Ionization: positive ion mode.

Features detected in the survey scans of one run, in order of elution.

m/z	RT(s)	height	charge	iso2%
741.198	342	1.7e1	-	-
115.965	342	1.2e1	-	-
493.141	343	2.5e1	-	-
771.222	345	4.7e1	-	-
186.960	345	4.5e1	-	-
110.020	346	2.5e1	-	-
111.986	346	2.3e1	-	-
112.960	346	1.4e1	-	-
115.970	347	1.3e1	-	-
154.986	347	1.0e1	-	-
154.995	347	1.5e1	-	-
102.014	348	1.1e1	-	-
580.141	348	1.8e1	-	-
130.008	348	1.4e1	-	-
331.084	348	9.4e0	-	-
112.963	349	1.5e1	-	-
754.260	350	1.8e1	-	-
114.972	350	1.2e1	-	-
407.171	351	1.4e1	-	-
141.963	351	3.9e1	-	-
210.022	351	1.0e1	-	-
139.994	351	1.0e1	-	-
169.977	353	1.3e1	-	-
237.961	354	3.1e1	-	-
158.008	354	1.9e1	-	-
233.990	354	1.3e1	-	-
139.037	355	3.4e1	-	-
831.232	355	1.5e1	-	-
114.968	355	1.0e1	-	-
186.963	356	3.8e1	-	-
689.224	356	1.5e1	-	-
130.019	356	1.2e1	-	-
171.994	356	1.2e1	-	-
311.139	356	9.1e0	-	-
154.994	357	1.4e1	-	-
159.974	357	1.1e1	-	-
112.960	359	1.8e1	-	-
169.984	359	1.4e1	-	-
158.004	359	2.4e1	-	-
687.198	359	1.5e1	-	-
130.011	360	1.2e1	-	-
111.522	360	9.1e0	-	-
169.978	361	1.4e1	-	-
145.936	361	1.3e1	-	-
598.157	362	1.8e1	-	-
159.967	362	1.5e1	-	-
158.007	363	2.8e1	-	-
631.171	363	1.6e1	-	-
469.115	363	2.0e1	-	-
1123.226	363	1.2e1	-	-
700.189	364	4.3e1	-	-
114.973	364	1.4e1	-	-
141.967	364	3.8e1	-	-
659.198	364	3.7e1	1	-
155.000	364	1.2e1	-	-
182.966	364	1.0e1	-	-
130.010	365	1.4e1	-	-
761.187	366	1.7e1	-	-
527.155	366	1.1e1	-	-
158.005	367	2.6e1	-	-
169.986	367	1.6e1	-	-
115.964	367	1.6e1	-	-
117.940	367	1.2e1	-	-
111.985	367	1.8e1	-	-
171.996	367	1.6e1	-	-
141.966	368	3.4e1	-	-
110.019	369	2.0e1	-	-
303.888	370	1.1e1	-	-
102.016	371	1.2e1	-	-
130.007	371	1.0e1	-	-
139.989	371	9.1e0	-	-
100.509	372	1.7e1	-	-
143.964	372	1.4e1	-	-
111.519	372	1.1e1	-	-
169.979	372	1.6e1	-	-
335.077	372	9.1e0	-	-
145.930	373	1.3e1	-	-
158.007	374	3.1e1	-	-
156.969	374	1.4e1	-	-
171.999	376	1.5e1	-	-
143.969	376	1.0e1	-	-
316.157	376	1.5e1	-	-
112.018	377	3.0e1	-	-
689.206	377	2.5e1	-	-
102.017	377	1.2e1	-	-
430.138	378	3.7e1	-	-
179.143	380	2.1e1	-	-
111.987	380	1.9e1	-	-
139.987	380	1.2e1	-	-
186.961	381	4.9e1	-	-
669.188	382	3.7e1	-	-
714.301	382	2.0e1	-	-
169.980	382	1.7e1	-	-
670.207	382	1.7e1	-	-
141.965	383	4.4e1	-	-
110.022	383	1.8e1	-	-
478.157	383	1.0e1	-	-
111.524	383	1.2e1	-	-
149.959	383	1.1e1	-	-
114.971	384	1.3e1	-	-
130.013	384	1.5e1	-	-
810.279	385	2.6e1	-	-
547.280	385	2.0e1	-	-
417.078	385	1.6e1	-	-
778.233	385	4.3e1	-	-
556.159	385	3.5e1	-	-
177.060	385	2.9e1	-	-
779.249	385	2.2e1	-	-
806.205	385	1.2e1	-	-
255.219	386	1.5e1	-	-
112.963	387	1.2e1	-	-
111.522	387	1.2e1	-	-
195.140	387	1.0e1	-	-
154.994	388	1.6e1	-	-
169.982	388	1.6e1	-	-
729.206	389	1.8e1	-	-
419.093	390	2.8e1	-	-
145.931	390	1.3e1	-	-
143.965	390	1.3e1	-	-
405.121	390	1.1e1	-	-
186.958	391	4.3e1	-	-
141.961	391	4.0e1	-	-
139.988	391	1.3e1	-	-
130.009	391	1.2e1	-	-
154.998	392	1.4e1	-	-
112.964	394	2.0e1	-	-
156.969	394	1.1e1	-	-
100.511	395	1.1e1	-	-
186.959	396	4.2e1	-	-
111.986	396	2.4e1	-	-
130.012	397	1.3e1	-	-
117.935	397	1.3e1	-	-
184.990	397	1.0e1	-	-
112.961	398	1.5e1	-	-
139.991	399	1.4e1	-	-
156.971	399	1.4e1	-	-
111.522	399	9.1e0	-	-
117.959	401	9.4e0	-	-
159.970	401	1.3e1	-	-
154.991	402	1.7e1	-	-
102.017	403	1.1e1	-	-
111.522	403	9.1e0	-	-
241.896	404	1.2e1	-	-
141.962	404	3.9e1	-	-
140.997	405	1.0e1	-	-
557.172	405	1.0e1	-	-
258.889	406	1.1e1	-	-
114.970	406	1.3e1	-	-
171.997	407	1.5e1	-	-
169.983	408	1.7e1	-	-
285.174	408	1.8e1	-	-
112.964	408	1.7e1	-	-
112.017	410	3.9e1	-	-
145.934	411	1.8e1	-	-
114.973	414	1.2e1	-	-
102.016	415	1.2e1	-	-
169.983	415	2.0e1	-	-
100.510	416	1.9e1	-	-
139.987	416	1.5e1	-	-
159.969	418	1.9e1	-	-
111.520	419	1.0e1	-	-
184.983	420	9.9e0	-	-
115.966	420	2.3e1	-	-
497.143	421	2.3e1	-	-
158.006	422	3.5e1	-	-
599.302	422	2.7e1	-	-
111.986	422	2.3e1	-	-
171.995	422	1.7e1	-	-
186.960	423	5.0e1	-	-
111.521	423	1.3e1	-	-
130.011	424	1.7e1	-	-
112.961	425	1.5e1	-	-
171.991	426	1.3e1	-	-
714.075	426	1.1e1	-	-
169.981	427	1.6e1	-	-
383.160	428	3.6e1	-	-
135.115	428	9.9e0	-	-
385.156	428	2.9e1	-	-
111.985	429	2.7e1	-	-
383.153	430	3.7e1	-	-
266.063	430	3.4e1	-	-
159.122	431	2.1e1	-	-
112.967	431	2.0e1	-	-
301.082	431	1.2e1	-	-
163.045	431	1.2e1	-	-
713.376	431	1.9e1	-	-
177.129	431	1.8e1	-	-
111.519	431	1.3e1	-	-
360.277	432	2.9e1	-	-
133.104	432	1.2e1	-	-
171.996	433	1.3e1	-	-
241.893	433	1.0e1	-	-
139.992	433	1.4e1	-	-
199.993	433	9.1e0	-	-
115.971	435	1.9e1	-	-
557.175	435	9.2e0	-	-
130.013	437	1.5e1	-	-
159.968	437	1.3e1	-	-
236.937	438	1.2e1	-	-
145.931	438	1.4e1	-	-
139.988	438	1.4e1	-	-
241.886	439	1.3e1	-	-
114.969	439	1.2e1	-	-
111.522	439	1.0e1	-	-
143.960	440	1.3e1	-	-
303.887	441	9.1e0	-	-
112.964	442	1.4e1	-	-
111.987	444	2.7e1	-	-
100.510	444	1.8e1	-	-
226.187	444	1.5e1	-	-
171.999	444	1.4e1	-	-
158.006	445	2.6e1	-	-
169.982	445	1.9e1	-	-
145.932	445	1.2e1	-	-
156.970	445	1.1e1	-	-
100.507	446	2.2e1	-	-
102.011	446	1.0e1	-	-
115.970	447	1.6e1	-	-
110.019	449	3.0e1	-	-
186.960	450	5.0e1	-	-
169.983	450	1.9e1	-	-
241.892	450	1.7e1	-	-
139.989	451	1.2e1	-	-
115.967	452	2.0e1	-	-
283.070	452	1.4e1	-	-
111.521	452	1.3e1	-	-
278.232	452	1.3e1	-	-
113.016	452	9.1e0	-	-
165.132	453	3.6e1	-	-
123.122	453	1.2e1	-	-
111.985	453	2.5e1	-	-
147.119	453	2.4e1	-	-
715.416	453	1.3e1	-	-
238.065	453	1.0e1	-	-
613.314	453	9.1e0	-	-
171.996	454	1.4e1	-	-
147.124	454	3.3e1	-	-
159.118	455	1.2e1	-	-
267.072	456	1.5e1	-	-
612.289	456	1.2e1	-	-
387.173	457	2.1e1	-	-
715.416	458	4.7e1	-	-
366.150	458	3.2e1	-	-
601.324	458	2.0e1	-	-
105.072	458	1.2e1	-	-
599.325	458	4.5e1	-	-
376.313	458	1.9e1	-	-
385.170	459	4.4e1	-	-
149.136	459	3.8e1	-	-
266.068	459	3.5e1	-	-
354.242	459	2.0e1	-	-
159.122	459	1.6e1	-	-
270.094	459	1.1e1	-	-
323.089	459	9.9e0	-	-
167.144	459	1.3e1	-	-
158.005	461	2.1e1	-	-
496.222	461	1.1e1	-	-
156.972	461	1.3e1	-	-
102.018	462	1.5e1	-	-
139.991	462	1.2e1	-	-
267.117	462	3.2e1	-	-
241.891	463	1.2e1	-	-
111.985	463	2.7e1	-	-
113.016	463	1.0e1	-	-
119.087	464	2.6e1	-	-
480.254	464	9.9e0	-	-
135.120	464	2.5e1	-	-
133.104	464	2.4e1	-	-
154.994	464	1.8e1	-	-
270.089	464	1.7e1	-	-
137.136	465	2.5e1	-	-
273.086	465	2.2e1	-	-
121.100	465	1.1e1	-	-
114.974	466	1.1e1	-	-
100.511	467	1.6e1	-	-
171.997	467	1.8e1	-	-
158.004	468	2.3e1	-	-
139.994	468	1.6e1	-	-
130.009	468	1.4e1	-	-
102.014	469	1.1e1	-	-
112.960	469	1.0e1	-	-
141.963	470	3.9e1	-	-
257.232	470	9.2e0	-	-
156.970	470	1.4e1	-	-
143.963	471	1.4e1	-	-
130.014	471	1.3e1	-	-
159.969	471	1.6e1	-	-
301.255	472	1.8e1	-	-
100.012	472	9.1e0	-	-
112.018	473	4.2e1	-	-
115.969	474	2.1e1	-	-
184.987	474	1.2e1	-	-
158.009	474	1.9e1	-	-
241.891	474	1.3e1	-	-
117.938	475	1.1e1	-	-
102.020	476	1.2e1	-	-
186.962	476	5.3e1	-	-
149.953	476	1.2e1	-	-
301.260	477	2.6e1	-	-
567.327	478	3.3e1	-	-
607.309	478	1.4e1	-	-
111.521	478	1.2e1	-	-
143.964	479	1.3e1	-	-
550.310	479	3.6e1	-	-
639.246	479	2.5e1	-	-
171.998	480	1.5e1	-	-
505.271	480	1.3e1	-	-
112.519	480	1.0e1	-	-
679.262	480	9.1e0	-	-
283.245	480	1.3e1	-	-
551.310	481	1.3e1	-	-
567.319	481	4.5e1	1	-
636.230	483	1.1e1	1	-
114.975	483	1.0e1	-	-
143.962	483	1.1e1	-	-
159.970	484	1.4e1	-	-
299.242	484	1.0e1	-	-
113.014	484	1.0e1	-	-
139.990	484	1.8e1	-	-
111.986	485	2.4e1	-	-
111.525	485	1.1e1	-	-
141.962	487	4.2e1	-	-
154.991	487	1.9e1	-	-
130.010	487	1.9e1	-	-
113.018	488	1.0e1	-	-
158.006	490	2.4e1	-	-
102.013	491	9.4e0	-	-
258.894	491	1.2e1	-	-
140.997	492	9.3e0	-	-
159.968	492	1.4e1	-	-
117.961	493	1.7e1	-	-
112.961	493	1.6e1	-	-
303.881	493	9.1e0	-	-
186.960	495	5.1e1	-	-
110.019	495	3.0e1	-	-
115.967	495	2.5e1	-	-
111.522	495	1.7e1	-	-
143.961	495	1.4e1	-	-
102.018	495	1.4e1	-	-
171.993	495	1.3e1	-	-
303.889	497	1.3e1	-	-
112.519	497	1.2e1	-	-
114.973	498	1.2e1	-	-
139.990	499	2.2e1	-	-
113.018	500	9.1e0	-	-
112.960	501	1.6e1	-	-
158.007	502	2.8e1	-	-
111.988	502	2.3e1	-	-
110.022	503	2.9e1	-	-
143.962	503	1.3e1	-	-
130.011	504	1.6e1	-	-
102.013	506	1.0e1	-	-
110.019	507	2.6e1	-	-
141.963	508	3.7e1	-	-
159.973	508	1.5e1	-	-
112.965	508	1.4e1	-	-
111.986	509	1.8e1	-	-
111.519	509	1.1e1	-	-
141.966	511	4.8e1	-	-
145.933	511	1.7e1	-	-
154.995	511	1.6e1	-	-
111.523	511	1.6e1	-	-
115.966	512	2.1e1	-	-
169.981	513	1.5e1	-	-
112.018	514	5.0e1	-	-
100.510	514	2.1e1	-	-
159.963	514	1.3e1	-	-
112.520	514	1.0e1	-	-
156.972	514	1.6e1	-	-
102.015	516	1.1e1	-	-
145.930	517	1.1e1	-	-
114.970	517	1.4e1	-	-
100.508	519	1.8e1	-	-
111.986	520	1.9e1	-	-
145.934	520	1.4e1	-	-
258.893	520	1.1e1	-	-
154.995	521	1.6e1	-	-
100.013	521	1.0e1	-	-
126.960	522	1.0e1	-	-
159.969	522	1.5e1	-	-
241.891	522	1.3e1	-	-
236.946	523	1.0e1	-	-
184.983	524	1.7e1	-	-
117.966	524	1.1e1	-	-
265.113	524	9.1e0	-	-
115.969	525	2.2e1	-	-
143.964	525	2.0e1	-	-
112.962	526	2.1e1	-	-
130.012	526	1.6e1	-	-
112.520	526	1.3e1	-	-
158.004	528	2.8e1	-	-
172.003	528	1.4e1	-	-
153.989	529	1.3e1	-	-
141.964	530	4.1e1	-	-
145.938	530	1.9e1	-	-
143.962	530	1.4e1	-	-
115.967	530	1.7e1	-	-
169.980	530	1.3e1	-	-
128.955	531	5.3e1	-	-
130.008	532	1.4e1	-	-
